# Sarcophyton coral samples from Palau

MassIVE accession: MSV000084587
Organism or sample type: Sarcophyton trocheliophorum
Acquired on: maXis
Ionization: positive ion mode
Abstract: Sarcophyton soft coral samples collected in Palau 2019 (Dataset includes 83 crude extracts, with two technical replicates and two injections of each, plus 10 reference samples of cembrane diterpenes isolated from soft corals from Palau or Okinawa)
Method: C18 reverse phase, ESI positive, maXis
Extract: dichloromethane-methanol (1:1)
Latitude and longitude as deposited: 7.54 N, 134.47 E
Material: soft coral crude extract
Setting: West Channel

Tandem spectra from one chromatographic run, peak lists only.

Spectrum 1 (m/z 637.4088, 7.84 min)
299.1502,"32"
300.1544,"26"
301.1611,"27"
317.1596,"54"
325.2021,"83"
343.2126,"100"
344.2205,"21"
577.3486,"45"
578.3524,"25"
635.4381,"20"

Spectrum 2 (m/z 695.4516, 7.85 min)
301.1659,"34"
315.1464,"32"
315.1814,"32"
317.1612,"49"
341.1981,"88"
343.2145,"100"
344.2178,"28"
357.1951,"32"
359.2083,"43"
375.2039,"45"

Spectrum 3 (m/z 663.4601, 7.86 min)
313.2021,"22"
327.2175,"24"
341.1985,"41"
342.2052,"39"
343.2131,"82"
344.2171,"21"
357.1946,"29"
359.2102,"92"
661.4473,"53"
663.4592,"100"

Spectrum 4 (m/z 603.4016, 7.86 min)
175.0863,"22"
299.1493,"14"
300.1564,"14"
301.1665,"21"
311.2206,"12"
326.2098,"14"
327.2187,"12"
339.2096,"25"
585.3873,"12"
603.4015,"100"

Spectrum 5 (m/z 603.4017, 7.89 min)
175.0865,"26"
191.0490,"12"
257.1353,"11"
285.1318,"12"
299.1485,"13"
300.1539,"23"
301.1625,"23"
326.2081,"11"
601.3878,"11"
603.4005,"100"

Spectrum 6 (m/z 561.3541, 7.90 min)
161.1085,"30"
175.0867,"36"
191.0478,"40"
257.1354,"31"
282.2654,"31"
285.1335,"39"
300.1578,"76"
301.1640,"39"
559.1306,"53"
561.3535,"100"

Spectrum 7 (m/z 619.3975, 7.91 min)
331.9438,"10"
393.9637,"20"
413.9702,"14"
415.9648,"14"
455.9830,"18"
475.9894,"23"
477.9849,"36"
540.0043,"100"
558.0164,"32"
619.3959,"9"

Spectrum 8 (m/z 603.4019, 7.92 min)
175.0879,"14"
191.0468,"8"
257.1355,"14"
299.1474,"7"
300.1560,"14"
301.1644,"13"
326.2126,"13"
585.3912,"10"
601.3856,"9"
603.4017,"100"

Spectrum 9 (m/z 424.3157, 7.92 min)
109.0715,"3"
137.0532,"6"
139.0469,"3"
149.1042,"4"
154.9850,"8"
173.1127,"3"
218.9980,"3"
360.3155,"14"
377.2953,"3"
424.3149,"100"

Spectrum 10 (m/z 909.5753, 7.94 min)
459.3036,"18"
460.3087,"6"
473.2518,"4"
501.2424,"6"
849.5541,"8"
850.5543,"4"
905.5298,"8"
906.5347,"17"
907.5345,"9"
909.5751,"100"

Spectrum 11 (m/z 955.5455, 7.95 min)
333.2329,"1"
517.2692,"1"
679.3342,"9"
680.3365,"3"
681.3408,"1"
793.4991,"1"
794.4993,"1"
955.5455,"100"

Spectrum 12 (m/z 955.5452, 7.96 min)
333.2317,"1"
347.0870,"1"
517.2737,"1"
541.3658,"1"
679.3334,"12"
680.3337,"4"
681.3416,"1"
793.4906,"1"
794.4891,"1"
955.5458,"100"

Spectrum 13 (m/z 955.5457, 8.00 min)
184.0503,"1"
541.3663,"2"
653.3159,"5"
654.3132,"2"
679.3381,"2"
680.3386,"2"
705.3469,"2"
793.4879,"1"
953.5829,"1"
955.5451,"100"

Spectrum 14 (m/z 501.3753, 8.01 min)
68.9954,"42"
85.0653,"54"
96.9955,"66"
103.0048,"55"
104.9383,"88"
123.0852,"38"
351.1760,"42"
485.3301,"80"
499.3604,"100"
501.3780,"40"

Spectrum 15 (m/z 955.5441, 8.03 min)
343.2093,"1"
390.0273,"1"
541.3707,"8"
542.3776,"4"
653.3137,"7"
654.3176,"3"
705.3501,"2"
793.4949,"2"
953.5829,"1"
955.5452,"100"

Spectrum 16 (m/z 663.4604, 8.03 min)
317.1597,"21"
341.1993,"22"
342.2028,"17"
343.2142,"49"
357.1937,"26"
359.2092,"52"
360.2145,"20"
361.2256,"16"
661.4446,"31"
663.4592,"100"

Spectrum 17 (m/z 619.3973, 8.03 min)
331.9433,"8"
351.9499,"9"
393.9640,"20"
413.9703,"12"
415.9643,"15"
455.9833,"18"
475.9886,"21"
477.9858,"36"
540.0040,"100"
558.0144,"31"

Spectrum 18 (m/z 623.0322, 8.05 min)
393.9632,"15"
413.9709,"9"
415.9654,"9"
455.9826,"12"
475.9890,"16"
477.9847,"28"
540.0037,"70"
541.0052,"9"
558.0151,"23"
623.0314,"100"

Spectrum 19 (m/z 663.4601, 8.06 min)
341.1989,"39"
342.2054,"24"
343.2146,"100"
344.2185,"28"
357.1932,"32"
359.2107,"70"
361.2242,"30"
661.4506,"51"
661.4817,"48"
663.4618,"97"

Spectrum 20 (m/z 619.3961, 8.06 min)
331.9433,"11"
393.9633,"20"
413.9704,"13"
415.9664,"11"
455.9826,"20"
475.9884,"19"
477.9847,"36"
540.0041,"100"
541.0081,"9"
558.0142,"35"

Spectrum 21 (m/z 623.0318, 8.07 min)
331.9429,"8"
393.9625,"18"
413.9698,"12"
415.9664,"11"
455.9817,"15"
475.9900,"16"
477.9855,"31"
540.0036,"75"
558.0146,"24"
623.0316,"100"

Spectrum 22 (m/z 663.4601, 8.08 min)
327.2183,"26"
341.1966,"42"
342.2053,"32"
343.2132,"100"
344.2183,"28"
357.1935,"27"
359.2110,"77"
360.2143,"27"
661.4442,"59"
663.4580,"83"

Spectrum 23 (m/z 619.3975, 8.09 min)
331.9424,"11"
393.9641,"18"
413.9692,"12"
415.9661,"13"
455.9816,"19"
475.9896,"20"
477.9854,"37"
540.0042,"100"
558.0152,"34"
616.4189,"11"

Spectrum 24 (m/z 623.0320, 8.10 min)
331.9439,"11"
393.9629,"21"
413.9706,"13"
415.9661,"14"
455.9818,"16"
475.9887,"20"
477.9855,"34"
540.0038,"89"
558.0156,"30"
623.0327,"100"

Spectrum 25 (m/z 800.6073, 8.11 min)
104.0754,"18"
132.0744,"9"
184.0519,"89"
185.0560,"11"
797.6328,"5"
800.6077,"100"

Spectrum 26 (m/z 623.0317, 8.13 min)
393.9630,"18"
413.9697,"12"
415.9655,"11"
455.9825,"16"
475.9888,"20"
477.9846,"31"
540.0043,"86"
541.0065,"10"
558.0148,"27"
623.0321,"100"

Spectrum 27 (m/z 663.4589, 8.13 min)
317.1608,"30"
327.2182,"37"
341.1984,"45"
343.1772,"64"
343.2140,"100"
357.1961,"29"
359.2097,"79"
361.2244,"32"
661.4459,"40"
663.4602,"95"

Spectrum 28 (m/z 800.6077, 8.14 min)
104.0750,"18"
132.0751,"7"
184.0513,"75"
185.0550,"12"
797.6287,"5"
800.6070,"100"

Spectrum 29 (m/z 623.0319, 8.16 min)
331.9438,"11"
393.9625,"18"
413.9704,"12"
415.9674,"12"
455.9818,"17"
475.9891,"18"
477.9850,"31"
540.0042,"81"
558.0154,"25"
623.0319,"100"

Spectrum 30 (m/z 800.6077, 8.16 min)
104.0750,"17"
132.0739,"8"
184.0511,"70"
185.0530,"10"
797.6237,"7"
800.6072,"100"

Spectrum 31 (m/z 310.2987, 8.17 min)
72.0071,"43"
83.0517,"10"
93.0342,"9"
100.0438,"10"
111.0500,"9"
128.0783,"18"
142.0955,"20"
156.1116,"10"
256.2478,"35"
310.2994,"100"

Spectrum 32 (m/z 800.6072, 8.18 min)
104.0757,"15"
124.9711,"3"
132.0730,"9"
184.0518,"70"
185.0546,"8"
333.2303,"7"
509.3575,"3"
797.6351,"4"
798.6314,"3"
800.6074,"100"

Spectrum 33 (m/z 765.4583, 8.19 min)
184.0516,"100"
185.0557,"5"
489.2430,"12"
517.2737,"9"
765.4573,"80"

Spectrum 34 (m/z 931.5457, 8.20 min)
318.1609,"7"
566.5492,"36"
567.5519,"8"
765.4713,"14"
766.4610,"7"
927.5737,"8"
928.5783,"9"
928.6181,"10"
929.6417,"7"
931.5462,"100"

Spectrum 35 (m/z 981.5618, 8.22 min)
334.2338,"1"
343.2160,"1"
347.0802,"1"
679.3309,"8"
680.3369,"3"
681.3363,"1"
705.3509,"3"
706.3484,"1"
819.5097,"1"
981.5613,"100"

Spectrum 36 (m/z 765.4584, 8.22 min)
184.0516,"100"
185.0544,"5"
763.5029,"5"
765.4589,"21"

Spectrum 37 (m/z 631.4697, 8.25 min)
325.2026,"3"
343.2144,"55"
344.2177,"13"
613.4546,"3"
628.5126,"4"
629.4528,"15"
631.4693,"100"

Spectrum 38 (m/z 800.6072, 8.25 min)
104.0757,"20"
132.0741,"9"
184.0514,"72"
185.0540,"7"
797.6255,"4"
800.6082,"100"

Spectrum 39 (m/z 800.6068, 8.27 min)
104.0754,"17"
132.0739,"6"
184.0512,"54"
185.0551,"6"
797.0167,"2"
797.6311,"5"
798.6262,"3"
800.6081,"100"

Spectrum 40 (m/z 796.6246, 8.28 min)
104.0751,"8"
184.0513,"100"
185.0553,"5"
796.6259,"8"

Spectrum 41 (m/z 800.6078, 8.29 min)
104.0758,"16"
132.0743,"9"
184.0516,"48"
185.0545,"7"
797.6295,"4"
798.5757,"2"
800.6073,"100"

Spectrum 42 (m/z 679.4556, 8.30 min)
301.1619,"21"
317.1608,"25"
327.2198,"18"
341.1980,"34"
343.2137,"100"
344.2173,"24"
357.1952,"19"
359.2096,"34"
375.2031,"18"
679.4547,"27"

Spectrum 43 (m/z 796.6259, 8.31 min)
104.0754,"8"
132.0745,"4"
184.0515,"100"
185.0555,"6"
796.6266,"8"

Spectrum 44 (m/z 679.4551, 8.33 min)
301.1658,"25"
313.2025,"22"
317.1605,"27"
341.1978,"39"
342.2041,"31"
343.2141,"100"
344.2188,"20"
359.2108,"24"
619.3973,"18"
679.4598,"18"

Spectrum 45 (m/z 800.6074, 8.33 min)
104.0753,"20"
132.0742,"8"
184.0515,"46"
185.0546,"6"
798.5746,"3"
798.6261,"2"
800.6081,"100"

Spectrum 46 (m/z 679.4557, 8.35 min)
301.1635,"29"
317.1605,"54"
327.1816,"19"
341.1981,"39"
342.2051,"24"
343.2144,"100"
344.2186,"30"
357.1945,"17"
359.2103,"39"
679.4579,"23"

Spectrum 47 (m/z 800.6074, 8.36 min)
104.0752,"17"
132.0745,"7"
184.0517,"51"
185.0553,"7"
797.6266,"4"
798.5768,"4"
800.6077,"100"

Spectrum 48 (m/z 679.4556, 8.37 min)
299.1493,"19"
317.1608,"25"
327.1834,"22"
341.1982,"23"
342.2058,"18"
343.2141,"100"
344.2169,"26"
359.2096,"40"
360.2166,"17"
619.3978,"18"

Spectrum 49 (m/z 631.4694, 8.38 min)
327.2196,"3"
342.2029,"2"
343.2148,"42"
344.2174,"10"
359.2068,"3"
531.2038,"4"
613.4673,"3"
628.4388,"4"
629.4549,"17"
631.4703,"100"

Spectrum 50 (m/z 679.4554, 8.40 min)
301.1646,"14"
317.1598,"19"
327.2181,"14"
341.1982,"28"
342.2054,"23"
343.2137,"100"
344.2180,"19"
359.2109,"34"
619.3976,"26"
677.4402,"14"

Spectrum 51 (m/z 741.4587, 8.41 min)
184.0520,"28"
343.2146,"2"
489.2415,"16"
490.2455,"5"
493.2734,"17"
494.2748,"3"
613.5552,"4"
722.5531,"2"
738.5466,"3"
741.4583,"100"

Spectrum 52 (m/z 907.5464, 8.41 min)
104.0752,"9"
299.1462,"6"
367.3117,"12"
445.2576,"7"
655.3350,"8"
741.4575,"9"
851.5615,"10"
852.5728,"6"
905.6495,"9"
907.5452,"100"

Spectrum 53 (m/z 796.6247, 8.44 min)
104.0751,"12"
132.0744,"6"
184.0515,"100"
185.0554,"5"
796.6230,"8"

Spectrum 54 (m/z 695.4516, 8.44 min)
287.1476,"29"
301.1635,"21"
315.1428,"21"
317.1634,"28"
327.2174,"29"
343.2151,"100"
355.1798,"25"
375.2067,"25"
375.2428,"37"
693.4720,"32"

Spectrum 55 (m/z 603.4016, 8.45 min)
175.0870,"17"
191.0467,"12"
283.1891,"24"
297.2060,"13"
299.1492,"14"
300.1567,"18"
301.1646,"20"
326.2103,"60"
327.2171,"35"
603.4016,"100"

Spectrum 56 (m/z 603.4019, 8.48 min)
175.0865,"24"
191.0470,"15"
283.1895,"43"
297.2066,"20"
299.1493,"20"
300.1567,"19"
301.1639,"23"
326.2106,"70"
327.2175,"46"
603.4011,"100"

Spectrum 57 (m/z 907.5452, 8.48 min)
313.2637,"1"
651.2980,"2"
652.2994,"1"
659.3625,"8"
660.3668,"2"
745.4907,"1"
746.4924,"1"
907.5443,"100"

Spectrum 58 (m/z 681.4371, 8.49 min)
317.1606,"4"
327.2172,"4"
343.2127,"19"
344.2196,"4"
359.2105,"5"
369.1949,"24"
370.1967,"4"
429.2184,"11"
621.4122,"7"
681.4346,"100"

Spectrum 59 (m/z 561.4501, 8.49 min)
91.0204,"9"
131.0576,"9"
133.0733,"27"
147.0905,"18"
171.0948,"12"
213.1443,"29"
231.1573,"24"
305.1977,"22"
313.2623,"100"
314.2658,"23"

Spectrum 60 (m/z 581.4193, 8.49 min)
119.0563,"81"
121.0722,"68"
133.0732,"99"
135.0883,"72"
145.0753,"99"
157.0767,"76"
159.0934,"100"
171.0942,"83"
173.1092,"77"
183.0946,"66"
